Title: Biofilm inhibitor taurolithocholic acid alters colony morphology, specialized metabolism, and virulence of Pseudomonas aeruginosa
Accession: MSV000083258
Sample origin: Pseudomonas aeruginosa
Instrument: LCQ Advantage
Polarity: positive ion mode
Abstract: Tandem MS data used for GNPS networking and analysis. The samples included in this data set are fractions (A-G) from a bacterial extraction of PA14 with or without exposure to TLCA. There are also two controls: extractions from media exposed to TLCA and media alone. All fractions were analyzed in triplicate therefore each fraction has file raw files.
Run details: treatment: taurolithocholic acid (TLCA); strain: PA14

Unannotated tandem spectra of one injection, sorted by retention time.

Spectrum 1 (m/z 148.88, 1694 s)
HIGH, over 33%: 116.47,148.88. MID, 8 to 33%: 134.54. LOW, up to 8%: 115.75,133.84.

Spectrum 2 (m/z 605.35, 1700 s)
HIGH, over 33%: 493.12,549.12. MID, 8 to 33%: 409.96,425.62,549.72,594.96,605.15. LOW, up to 8%: 362.47,369.87,417.61,418.51,425.01,437.12,595.95.

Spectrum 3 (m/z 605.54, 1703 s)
HIGH, over 33%: 493.21,549.27. MID, 8 to 33%: 425.72,594.97. LOW, up to 8%: 369.56,409.86,418.67,437.20,482.68,595.93.

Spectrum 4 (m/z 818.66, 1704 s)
HIGH, over 33%: 489.32,818.58. MID, 8 to 33%: 355.80,433.98,574.45,616.81,622.15,628.88,678.05,736.06,769.03,790.03. LOW, up to 8%: 298.80,460.77,525.81,614.12,617.84,697.34,772.06,774.80,788.21.

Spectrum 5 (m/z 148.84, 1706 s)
HIGH, over 33%: 148.85. MID, 8 to 33%: 116.04,116.64. LOW, up to 8%: 72.74,81.48,134.66,145.54.

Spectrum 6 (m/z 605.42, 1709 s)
HIGH, over 33%: 493.09,549.21. MID, 8 to 33%: 410.14,594.91,605.10. LOW, up to 8%: 278.78,306.38,354.02,362.53,369.65,418.09,418.72,425.64,436.98,482.73,595.99,605.75.

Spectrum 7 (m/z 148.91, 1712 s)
HIGH, over 33%: 116.51,148.82. MID, 8 to 33%: 134.48. LOW, up to 8%: 87.59,104.57,132.90.

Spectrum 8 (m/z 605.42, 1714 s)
HIGH, over 33%: 492.95,549.22. MID, 8 to 33%: 493.64,594.92. LOW, up to 8%: 306.27,353.94,362.07,409.86,417.80,418.62,425.62,482.91,596.08.

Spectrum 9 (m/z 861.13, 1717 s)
HIGH, over 33%: 752.57,756.97,838.30,842.15,861.22. MID, 8 to 33%: 451.86,802.87.

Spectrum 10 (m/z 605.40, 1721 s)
HIGH, over 33%: 493.08,549.26. MID, 8 to 33%: 409.97,418.42,425.60,594.89,605.16. LOW, up to 8%: 306.66,353.91,362.41,410.74,437.17,482.66,493.78,595.90.

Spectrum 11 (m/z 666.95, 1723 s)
HIGH, over 33%: 471.11. MID, 8 to 33%: 424.89,509.33,517.94,609.91,620.60,638.29,649.10,667.32. LOW, up to 8%: 497.21.

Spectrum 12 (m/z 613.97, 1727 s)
HIGH, over 33%: 361.55,417.86,437.75,462.70,498.68,575.08,610.69. MID, 8 to 33%: 176.80,305.56,307.07,344.55,356.77,362.32,386.93,446.57,456.93,464.69,477.85,480.44,499.87,501.93,525.78,556.74,566.60,568.91,574.44,575.87,611.81.
